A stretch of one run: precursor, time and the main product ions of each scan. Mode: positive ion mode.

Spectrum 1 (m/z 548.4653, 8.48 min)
# STRONG, > 50 %
539.911 540.413 540.916
# MEDIUM, 10–50 %
115.110 173.154 175.129 231.194 269.720 542.393 542.890

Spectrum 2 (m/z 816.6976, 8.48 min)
# STRONG, > 50 %
214.153 267.182 477.359 799.600 799.643 800.603 801.628
# MEDIUM, 10–50 %
164.917 623.558 654.609

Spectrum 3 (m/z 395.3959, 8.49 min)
# STRONG, > 50 %
133.101 145.101 147.116 159.118 275.276
# MEDIUM, 10–50 %
161.133 173.130 201.161 241.193 247.242

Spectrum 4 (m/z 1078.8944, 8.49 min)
# STRONG, > 50 %
173.153 231.194 289.240
# MEDIUM, 10–50 %
117.089 233.098 465.357 775.520 1022.041 1061.780 1062.808

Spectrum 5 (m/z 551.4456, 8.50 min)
# STRONG, > 50 %
539.916 540.413 548.426 548.927
# MEDIUM, 10–50 %
115.112 173.154 540.916 542.390 543.390 549.430

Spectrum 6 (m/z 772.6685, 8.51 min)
# STRONG, > 50 %
227.198 755.583 756.591
# MEDIUM, 10–50 %
190.167 208.130 329.191 365.133 397.249 449.767 755.878

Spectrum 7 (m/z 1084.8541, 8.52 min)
# STRONG, > 50 %
1080.825 1081.829
# MEDIUM, 10–50 %
174.156 291.025 293.139 651.945 770.523 781.367 1079.807 1082.840

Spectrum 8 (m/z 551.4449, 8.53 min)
# STRONG, > 50 %
173.154 539.915 540.414 542.390 548.425 548.928
# MEDIUM, 10–50 %
115.111 540.913 542.892 549.429

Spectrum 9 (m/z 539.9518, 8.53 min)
# STRONG, > 50 %
117.091 173.153 214.156 231.192 243.174 269.721 289.235
# MEDIUM, 10–50 %
175.129 298.741 327.759

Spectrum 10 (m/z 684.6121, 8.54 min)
# STRONG, > 50 %
667.535
# MEDIUM, 10–50 %
133.086 177.111 221.135 283.171 309.182 338.115 367.136 415.254 425.373

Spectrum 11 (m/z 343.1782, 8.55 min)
# STRONG, > 50 %
105.033 163.075
# MEDIUM, 10–50 %
164.078
# WEAK, ≤ 10 %
106.039 111.043 139.910 195.100 221.077 260.950 291.191

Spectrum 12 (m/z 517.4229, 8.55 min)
# STRONG, > 50 %
111.045 173.152 181.007 187.100 227.200 257.158 261.139 267.062 515.323 515.372

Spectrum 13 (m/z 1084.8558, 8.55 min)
# STRONG, > 50 %
1080.827
# MEDIUM, 10–50 %
233.203 253.058 577.404 589.405 642.940 1079.831 1081.833 1082.773 1082.818

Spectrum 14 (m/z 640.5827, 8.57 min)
# STRONG, > 50 %
623.510
# MEDIUM, 10–50 %
221.137 297.319 316.237 371.225 385.368 623.453 624.507 625.511 638.572

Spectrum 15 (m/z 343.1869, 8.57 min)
# STRONG, > 50 %
163.076
# MEDIUM, 10–50 %
105.033 164.080
# WEAK, ≤ 10 %
106.039 165.078 174.989 279.229 297.156 341.228 341.276

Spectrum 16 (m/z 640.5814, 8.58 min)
# STRONG, > 50 %
623.510 624.512
# MEDIUM, 10–50 %
127.149 133.086 309.282 337.097 371.222 423.368 625.474 625.515

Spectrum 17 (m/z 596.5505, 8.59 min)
# STRONG, > 50 %
579.480
# MEDIUM, 10–50 %
141.112 177.115 265.172 341.348 342.351 580.489
# WEAK, ≤ 10 %
112.121 293.203 299.236

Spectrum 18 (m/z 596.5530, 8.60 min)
# STRONG, > 50 %
579.483
# MEDIUM, 10–50 %
133.087 327.203 385.365 580.486
# WEAK, ≤ 10 %
177.112 297.313 341.341 365.145 581.491

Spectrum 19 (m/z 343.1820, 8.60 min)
# STRONG, > 50 %
163.076
# MEDIUM, 10–50 %
105.034 164.078
# WEAK, ≤ 10 %
127.108 135.043 227.164 236.998 237.133 261.117 293.208

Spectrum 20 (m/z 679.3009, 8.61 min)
# STRONG, > 50 %
365.136
# MEDIUM, 10–50 %
337.105 366.139
# WEAK, ≤ 10 %
283.262 338.106 367.141 373.244 428.240 677.476 677.611

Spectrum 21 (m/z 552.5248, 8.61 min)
# STRONG, > 50 %
535.458
# MEDIUM, 10–50 %
177.113 185.128 214.158 283.173 341.343 371.096 385.368 536.461 537.470

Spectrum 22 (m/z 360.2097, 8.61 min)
# STRONG, > 50 %
163.075
# MEDIUM, 10–50 %
105.034 164.079
# WEAK, ≤ 10 %
106.037

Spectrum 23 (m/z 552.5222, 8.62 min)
# STRONG, > 50 %
535.457
# MEDIUM, 10–50 %
133.086 177.111 283.174 341.343 536.460
# WEAK, ≤ 10 %
117.093 284.177 385.373 537.466

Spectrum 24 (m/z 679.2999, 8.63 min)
# STRONG, > 50 %
365.136
# MEDIUM, 10–50 %
337.103 366.140
# WEAK, ≤ 10 %
283.258 338.106 339.114 367.129 677.610

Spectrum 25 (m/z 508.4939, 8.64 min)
# STRONG, > 50 %
491.431
# MEDIUM, 10–50 %
239.151 492.430 493.434
# WEAK, ≤ 10 %
133.085 169.192 209.115 240.150 385.368 467.806

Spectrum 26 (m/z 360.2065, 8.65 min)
# STRONG, > 50 %
163.076
# MEDIUM, 10–50 %
105.033 164.079
# WEAK, ≤ 10 %
106.038 165.081

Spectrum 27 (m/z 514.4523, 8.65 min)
# STRONG, > 50 %
193.120 209.119 210.117 218.143 479.410
# MEDIUM, 10–50 %
181.168 215.144 350.260 497.198 506.363

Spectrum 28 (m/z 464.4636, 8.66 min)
# STRONG, > 50 %
447.403
# MEDIUM, 10–50 %
195.122 448.409
# WEAK, ≤ 10 %
107.086 133.087 177.115 183.143 341.342 421.361 449.403

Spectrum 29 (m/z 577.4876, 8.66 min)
# STRONG, > 50 %
568.933 569.438
# MEDIUM, 10–50 %
115.114 173.153 269.721 337.101 569.940 571.410 571.913 575.396

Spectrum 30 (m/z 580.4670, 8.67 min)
# STRONG, > 50 %
577.444 577.950 578.450
# MEDIUM, 10–50 %
115.111 173.155 231.195 568.933 569.438 571.410 571.913

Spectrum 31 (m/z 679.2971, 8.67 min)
# STRONG, > 50 %
337.104 365.135
# MEDIUM, 10–50 %
338.103 366.138
# WEAK, ≤ 10 %
283.263 339.111 676.613 677.453 677.532 677.603

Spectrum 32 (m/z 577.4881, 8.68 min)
# STRONG, > 50 %
568.932 569.437
# MEDIUM, 10–50 %
115.112 117.091 173.154 298.739 327.760 569.931 571.414 571.915

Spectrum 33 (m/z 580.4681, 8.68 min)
# STRONG, > 50 %
569.434 577.447 577.947
# MEDIUM, 10–50 %
115.111 173.153 568.932 569.943 571.408 571.912 578.448

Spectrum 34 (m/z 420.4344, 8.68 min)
# STRONG, > 50 %
151.096 403.379 404.380
# MEDIUM, 10–50 %
133.086 283.059 337.105
# WEAK, ≤ 10 %
95.084 165.168 337.021 365.132

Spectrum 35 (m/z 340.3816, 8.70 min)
# STRONG, > 50 %
163.076 338.107
# MEDIUM, 10–50 %
105.034
# WEAK, ≤ 10 %
170.998 179.102 249.146 253.077 309.094

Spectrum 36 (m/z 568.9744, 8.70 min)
# STRONG, > 50 %
115.112 117.088 173.153
# MEDIUM, 10–50 %
233.175 243.175 269.716 270.720 289.238 298.742 356.783

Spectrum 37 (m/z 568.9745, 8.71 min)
# STRONG, > 50 %
173.153
# MEDIUM, 10–50 %
115.112 117.090 175.135 231.195 233.172 243.176 269.716 298.738 327.756

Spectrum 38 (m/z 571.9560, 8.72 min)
# STRONG, > 50 %
173.153 569.434
# MEDIUM, 10–50 %
115.112 185.135 214.153 231.198 241.203 243.177 568.935 569.939

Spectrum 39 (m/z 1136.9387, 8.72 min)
# STRONG, > 50 %
115.113 173.151 231.234 259.084 289.234 369.062 481.371 521.417 659.424 1123.828

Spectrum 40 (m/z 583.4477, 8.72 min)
# STRONG, > 50 %
579.925 580.427 580.929
# MEDIUM, 10–50 %
173.156 571.411 571.911 572.417 581.426
# WEAK, ≤ 10 %
214.157 581.930

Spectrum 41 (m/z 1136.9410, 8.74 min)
# STRONG, > 50 %
174.159 223.161 228.124 269.873 457.355 790.972 835.573 920.628 1087.246 1133.774

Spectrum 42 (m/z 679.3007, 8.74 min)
# STRONG, > 50 %
337.104 365.136
# MEDIUM, 10–50 %
338.107 366.139
# WEAK, ≤ 10 %
283.264 284.270 339.107 367.137 493.380 677.620

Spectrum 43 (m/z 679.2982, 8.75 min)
# STRONG, > 50 %
337.105 365.136
# MEDIUM, 10–50 %
283.261 338.111 366.140
# WEAK, ≤ 10 %
272.197 339.121 365.975 367.144 676.602

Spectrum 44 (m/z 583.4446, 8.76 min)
# STRONG, > 50 %
579.922 580.426 580.929
# MEDIUM, 10–50 %
173.154 571.414 571.916 572.415 581.429
# WEAK, ≤ 10 %
272.199 581.909

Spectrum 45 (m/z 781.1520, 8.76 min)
# STRONG, > 50 %
365.138
# MEDIUM, 10–50 %
115.110 117.092 118.095 173.152 231.196 337.114 366.138 778.667 779.503

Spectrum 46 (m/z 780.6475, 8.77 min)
# STRONG, > 50 %
365.137
# MEDIUM, 10–50 %
117.090 173.153 234.179 283.267 338.106 366.137 772.070 773.073 778.673

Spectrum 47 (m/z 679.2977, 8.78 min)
# STRONG, > 50 %
337.107 365.136
# MEDIUM, 10–50 %
338.109 366.139
# WEAK, ≤ 10 %
261.111 284.261 367.146 663.467 676.433 676.607

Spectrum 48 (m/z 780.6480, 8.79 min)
# STRONG, > 50 %
365.136
# MEDIUM, 10–50 %
117.090 173.151 175.132 234.177 255.232 283.257 366.139 776.586 778.670

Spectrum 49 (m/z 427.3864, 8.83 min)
# STRONG, > 50 %
409.346
# MEDIUM, 10–50 %
173.095 205.197 410.349 411.355 425.290
# WEAK, ≤ 10 %
105.070 133.095 189.115 425.329

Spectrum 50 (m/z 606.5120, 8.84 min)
# STRONG, > 50 %
117.090 365.137 598.456
# MEDIUM, 10–50 %
233.171 261.108 279.232 597.952 600.436 600.928 603.458

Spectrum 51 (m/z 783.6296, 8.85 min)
# STRONG, > 50 %
365.136 780.595 781.094 781.593
# MEDIUM, 10–50 %
117.090 173.155 366.140 782.095
# WEAK, ≤ 10 %
115.111 772.584

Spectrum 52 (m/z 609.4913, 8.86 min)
# STRONG, > 50 %
423.362 606.469 606.969 607.470
# MEDIUM, 10–50 %
117.092 424.365 597.956 598.453 598.954 600.432

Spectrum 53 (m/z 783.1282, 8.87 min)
# STRONG, > 50 %
365.137 780.594 781.098
# MEDIUM, 10–50 %
173.154 366.140 781.599
# WEAK, ≤ 10 %
115.111 117.091 232.199 471.341

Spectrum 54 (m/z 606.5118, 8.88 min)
# STRONG, > 50 %
597.955 598.457
# MEDIUM, 10–50 %
115.112 173.153 175.134 243.177 269.718 598.957 600.431 600.935

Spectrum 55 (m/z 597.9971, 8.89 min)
# STRONG, > 50 %
173.153 272.193
# MEDIUM, 10–50 %
115.110 117.091 141.114 175.131 231.197 243.180 269.719 298.743

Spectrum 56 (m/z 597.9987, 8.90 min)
# STRONG, > 50 %
173.153 233.176
# MEDIUM, 10–50 %
115.112 117.090 175.131 231.194 269.717 298.745 301.218 327.762

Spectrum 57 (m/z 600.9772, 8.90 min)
# STRONG, > 50 %
173.154 597.956 598.455
# MEDIUM, 10–50 %
115.112 214.156 231.195 233.175 243.175 269.719 598.954

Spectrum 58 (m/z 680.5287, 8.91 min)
# STRONG, > 50 %
365.136
# MEDIUM, 10–50 %
327.079 337.104 366.139 383.143 439.200 495.265 663.451 664.455
# WEAK, ≤ 10 %
338.109

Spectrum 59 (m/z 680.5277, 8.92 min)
# STRONG, > 50 %
365.136 663.451
# MEDIUM, 10–50 %
327.079 337.106 366.139 383.140 439.202 440.206 607.388 664.456

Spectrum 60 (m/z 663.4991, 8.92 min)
# STRONG, > 50 %
327.079
# MEDIUM, 10–50 %
251.046 298.222 328.080 383.141 384.142 439.200 607.389 608.396 609.392

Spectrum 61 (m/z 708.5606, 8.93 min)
# STRONG, > 50 %
365.136
# MEDIUM, 10–50 %
366.139 383.142 439.203 663.448
# WEAK, ≤ 10 %
327.075 328.082 384.146 495.267 664.466

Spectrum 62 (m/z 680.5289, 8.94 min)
# STRONG, > 50 %
365.135 663.454
# MEDIUM, 10–50 %
327.078 337.105 338.107 366.140 383.141 439.205 607.389 664.455

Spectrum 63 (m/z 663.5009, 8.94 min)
# STRONG, > 50 %
327.077 383.141
# MEDIUM, 10–50 %
251.045 328.082 365.141 384.146 439.204 440.205 607.390 608.391

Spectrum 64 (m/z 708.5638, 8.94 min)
# STRONG, > 50 %
365.136
# MEDIUM, 10–50 %
327.078 366.139 383.139 439.203 663.452
# WEAK, ≤ 10 %
440.214 495.269 607.401 664.457

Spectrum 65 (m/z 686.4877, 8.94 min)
# STRONG, > 50 %
235.155 323.280 331.257 377.184 497.262 666.457 684.505
# MEDIUM, 10–50 %
197.133 264.178 351.243

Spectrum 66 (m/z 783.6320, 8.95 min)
# STRONG, > 50 %
365.136 780.593 781.097 781.590
# MEDIUM, 10–50 %
117.092 173.154 231.195 366.140 782.097
# WEAK, ≤ 10 %
115.111

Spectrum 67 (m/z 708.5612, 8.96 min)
# STRONG, > 50 %
365.136
# MEDIUM, 10–50 %
366.139 383.141 439.205 663.450
# WEAK, ≤ 10 %
327.078 367.144 440.206 495.263 664.458

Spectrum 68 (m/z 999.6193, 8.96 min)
# STRONG, > 50 %
337.104
# MEDIUM, 10–50 %
338.106 685.434
# WEAK, ≤ 10 %
164.084 309.269 339.107 475.222 686.442 687.444 960.398

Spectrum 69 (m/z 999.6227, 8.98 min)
# STRONG, > 50 %
337.104
# MEDIUM, 10–50 %
338.104 685.434
# WEAK, ≤ 10 %
171.141 263.122 336.985 339.111 453.350 457.316 686.430

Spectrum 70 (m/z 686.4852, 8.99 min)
# STRONG, > 50 %
157.124 206.139 233.184 299.724 609.391 665.467 666.466 683.487 684.521
# MEDIUM, 10–50 %
290.716

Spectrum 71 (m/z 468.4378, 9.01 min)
# STRONG, > 50 %
195.137
# MEDIUM, 10–50 %
107.084 135.112 149.130 175.012 177.128 196.143 451.375 466.384
# WEAK, ≤ 10 %
117.068

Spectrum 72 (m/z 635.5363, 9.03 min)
# STRONG, > 50 %
173.155 283.267 626.974
# MEDIUM, 10–50 %
161.027 231.198 347.274 432.303 627.470 632.566 633.405

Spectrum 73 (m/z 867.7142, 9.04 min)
# STRONG, > 50 %
115.109 117.090 174.153 175.132 231.196 299.942 566.299 785.563 864.629 864.703

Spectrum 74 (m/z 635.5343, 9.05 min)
# STRONG, > 50 %
173.155 626.973 627.481
# MEDIUM, 10–50 %
115.114 117.091 243.170 283.263 629.452 629.953 633.418

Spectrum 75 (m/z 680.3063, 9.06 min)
# STRONG, > 50 %
337.105 365.136
# MEDIUM, 10–50 %
366.138 495.266 551.328 663.451
# WEAK, ≤ 10 %
338.110 552.332 607.391 664.452

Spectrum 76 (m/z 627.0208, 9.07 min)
# STRONG, > 50 %
173.153 231.195 233.174
# MEDIUM, 10–50 %
175.132 269.715 298.742 337.106 601.456 619.459 623.945

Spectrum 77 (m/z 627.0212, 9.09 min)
# STRONG, > 50 %
173.152 231.192 233.170 269.719 298.737
# MEDIUM, 10–50 %
174.155 243.182 299.241 301.215 327.760

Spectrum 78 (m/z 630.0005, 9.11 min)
# STRONG, > 50 %
173.154 626.977 627.475 627.977
# MEDIUM, 10–50 %
231.196 243.177 269.718 299.243 301.218 327.755

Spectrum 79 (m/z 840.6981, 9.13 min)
# STRONG, > 50 %
227.201
# MEDIUM, 10–50 %
199.168 228.201 255.230
# WEAK, ≤ 10 %
157.122 173.150 269.726 327.847 623.405 664.478

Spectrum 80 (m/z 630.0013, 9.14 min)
# STRONG, > 50 %
173.154 231.196 626.975 627.477 627.977
# MEDIUM, 10–50 %
115.112 269.718 272.198 298.739 628.474

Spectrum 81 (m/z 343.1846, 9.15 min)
# STRONG, > 50 %
163.075
# MEDIUM, 10–50 %
105.034 164.081
# WEAK, ≤ 10 %
106.035 107.968 163.107 165.081 340.395 340.733 341.188

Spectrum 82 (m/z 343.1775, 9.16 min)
# STRONG, > 50 %
163.075
# MEDIUM, 10–50 %
105.033 164.078
# WEAK, ≤ 10 %
106.035 129.982 261.110 341.268 341.381

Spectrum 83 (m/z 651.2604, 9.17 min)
# STRONG, > 50 %
337.104
# MEDIUM, 10–50 %
338.108 649.512
# WEAK, ≤ 10 %
308.154 339.114 648.429 648.490 648.547 649.427 649.580

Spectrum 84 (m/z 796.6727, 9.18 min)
# STRONG, > 50 %
227.201
# MEDIUM, 10–50 %
199.168 228.205 269.716 365.133
# WEAK, ≤ 10 %
177.110 309.280 403.299 694.459 792.572

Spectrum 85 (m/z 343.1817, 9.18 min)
# STRONG, > 50 %
163.075
# MEDIUM, 10–50 %
105.034 164.079
# WEAK, ≤ 10 %
106.034 129.985 164.112 205.084 261.112 311.219 341.266

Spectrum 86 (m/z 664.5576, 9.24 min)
# STRONG, > 50 %
115.112 173.154 231.197 365.137 656.506 661.478 662.497 662.586
# MEDIUM, 10–50 %
289.236 661.588

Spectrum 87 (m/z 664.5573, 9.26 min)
# STRONG, > 50 %
115.110 655.996
# MEDIUM, 10–50 %
117.093 173.155 405.333 656.500 657.527 661.464 661.518 662.552

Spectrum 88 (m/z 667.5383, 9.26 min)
# STRONG, > 50 %
664.512 665.012
# MEDIUM, 10–50 %
173.154 365.130 656.506 656.995 665.512 666.012
# WEAK, ≤ 10 %
231.196 658.970

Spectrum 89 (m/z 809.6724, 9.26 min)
# STRONG, > 50 %
283.261 284.268 365.135
# MEDIUM, 10–50 %
117.090 128.083 227.197 354.927 367.140 659.489 807.563

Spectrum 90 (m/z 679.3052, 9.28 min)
# STRONG, > 50 %
365.137
# MEDIUM, 10–50 %
337.106 338.111 366.140
# WEAK, ≤ 10 %
283.265 339.119 367.140 676.606 677.473 677.605

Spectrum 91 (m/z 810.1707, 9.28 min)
# STRONG, > 50 %
283.263 365.136
# MEDIUM, 10–50 %
115.115 117.092 173.156 175.133 231.198 366.140 806.583 808.065

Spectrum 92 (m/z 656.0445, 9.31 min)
# STRONG, > 50 %
173.153 231.199 309.277
# MEDIUM, 10–50 %
115.110 117.088 233.175 269.721 338.110 339.106 653.504

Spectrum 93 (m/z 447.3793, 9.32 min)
# STRONG, > 50 %
149.023
# MEDIUM, 10–50 %
141.163 167.035 365.136
# WEAK, ≤ 10 %
141.114 142.169 150.026 169.038 410.820 425.296

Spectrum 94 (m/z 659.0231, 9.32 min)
# STRONG, > 50 %
173.153 298.738 655.995 656.501 656.998 657.497
# MEDIUM, 10–50 %
115.113 231.196 233.174 309.280

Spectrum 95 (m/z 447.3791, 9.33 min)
# STRONG, > 50 %
149.025
# MEDIUM, 10–50 %
141.165 167.034 365.139
# WEAK, ≤ 10 %
95.049 150.025 151.030 168.038 195.126 445.341

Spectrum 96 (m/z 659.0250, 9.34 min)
# STRONG, > 50 %
173.153 655.996 656.497 657.001
# MEDIUM, 10–50 %
231.193 233.176 269.719 298.741 309.278 657.493

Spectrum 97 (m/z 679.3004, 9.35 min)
# STRONG, > 50 %
337.105 365.136
# MEDIUM, 10–50 %
366.140
# WEAK, ≤ 10 %
233.180 255.231 283.263 338.110 367.147 676.599 677.453

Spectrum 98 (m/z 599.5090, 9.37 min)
# STRONG, > 50 %
411.362
# MEDIUM, 10–50 %
277.178 295.192 412.366
# WEAK, ≤ 10 %
167.114 195.103 296.192 297.238 365.138 413.366

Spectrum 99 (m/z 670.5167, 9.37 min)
# STRONG, > 50 %
666.989 667.489
# MEDIUM, 10–50 %
173.154 667.991 668.492
# WEAK, ≤ 10 %
115.111 214.154 231.198 658.972 659.475

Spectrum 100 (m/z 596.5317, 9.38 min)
# STRONG, > 50 %
411.361
# MEDIUM, 10–50 %
125.097 195.103 259.165 260.170 277.178 295.190 412.360
# WEAK, ≤ 10 %
168.107 296.194

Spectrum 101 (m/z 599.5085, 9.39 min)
# STRONG, > 50 %
411.362
# MEDIUM, 10–50 %
295.184 365.138 412.364 413.365
# WEAK, ≤ 10 %
229.201 235.184 260.183 267.230 581.507

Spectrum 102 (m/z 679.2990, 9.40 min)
# STRONG, > 50 %
365.136
# MEDIUM, 10–50 %
283.264 337.106 338.105 366.140
# WEAK, ≤ 10 %
255.233 339.108 367.143 677.458 677.521

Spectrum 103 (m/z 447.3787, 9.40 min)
# STRONG, > 50 %
149.023
# MEDIUM, 10–50 %
150.026 167.034
# WEAK, ≤ 10 %
121.028 141.165 168.037

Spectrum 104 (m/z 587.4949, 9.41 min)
# STRONG, > 50 %
141.113
# MEDIUM, 10–50 %
112.087 283.265 331.229 337.113 451.878
# WEAK, ≤ 10 %
113.081 130.075 255.234 313.297

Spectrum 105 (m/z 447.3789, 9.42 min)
# STRONG, > 50 %
149.024
# MEDIUM, 10–50 %
121.028 150.027 167.034
# WEAK, ≤ 10 %
141.162 168.039 365.132

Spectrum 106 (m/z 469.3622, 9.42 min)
# STRONG, > 50 %
329.172
# MEDIUM, 10–50 %
151.102 171.009 226.090 231.195 278.273 330.183 331.185 426.806 466.435

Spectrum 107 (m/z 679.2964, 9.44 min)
# STRONG, > 50 %
365.136
# MEDIUM, 10–50 %
337.105 338.108 366.139
# WEAK, ≤ 10 %
283.265 367.143 677.615

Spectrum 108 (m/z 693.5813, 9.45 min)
# STRONG, > 50 %
227.203 283.263 381.109 685.023 690.526 691.470
# MEDIUM, 10–50 %
255.227 309.274 337.111 686.024

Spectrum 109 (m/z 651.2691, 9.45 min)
# STRONG, > 50 %
337.105
# MEDIUM, 10–50 %
338.108 379.244
# WEAK, ≤ 10 %
137.139 279.199 298.288 339.108 380.252 647.536 649.455

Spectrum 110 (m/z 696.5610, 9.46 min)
# STRONG, > 50 %
693.530 694.033
# MEDIUM, 10–50 %
115.109 173.156 685.022 694.534 695.042
# WEAK, ≤ 10 %
685.513 687.998 693.401

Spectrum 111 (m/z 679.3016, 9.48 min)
# STRONG, > 50 %
337.104 365.137
# MEDIUM, 10–50 %
338.106 366.140 367.142
# WEAK, ≤ 10 %
173.150 255.235

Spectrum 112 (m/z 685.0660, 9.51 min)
# STRONG, > 50 %
173.155 231.197 232.199 233.177 327.759 339.109 365.137 366.140 683.498
# MEDIUM, 10–50 %
115.114

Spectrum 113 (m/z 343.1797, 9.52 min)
# STRONG, > 50 %
163.077
# MEDIUM, 10–50 %
105.034 164.078
# WEAK, ≤ 10 %
84.072 91.056 92.059 106.035 116.082 227.150 307.224

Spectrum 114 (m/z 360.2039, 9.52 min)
# STRONG, > 50 %
163.076
# MEDIUM, 10–50 %
105.034 164.079

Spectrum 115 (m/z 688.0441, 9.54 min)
# STRONG, > 50 %
173.153 685.012 685.521
# MEDIUM, 10–50 %
115.112 174.160 231.196 289.240 385.798 405.315 686.511

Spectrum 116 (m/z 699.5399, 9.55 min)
# STRONG, > 50 %
696.008 696.510 697.011
# MEDIUM, 10–50 %
697.514
# WEAK, ≤ 10 %
173.154 309.280 687.996 698.015

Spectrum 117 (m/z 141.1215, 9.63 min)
# STRONG, > 50 %
112.087
# MEDIUM, 10–50 %
98.073 113.083

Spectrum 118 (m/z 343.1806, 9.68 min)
# STRONG, > 50 %
163.076
# MEDIUM, 10–50 %
105.033 164.078
# WEAK, ≤ 10 %
107.965 162.212 165.925 233.082 301.134 341.267 341.398

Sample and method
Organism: Homo sapiens
Mass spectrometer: maXis
Study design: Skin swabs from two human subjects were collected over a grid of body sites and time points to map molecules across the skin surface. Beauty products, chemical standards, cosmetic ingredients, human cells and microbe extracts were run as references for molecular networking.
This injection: material: skin swab
Dataset: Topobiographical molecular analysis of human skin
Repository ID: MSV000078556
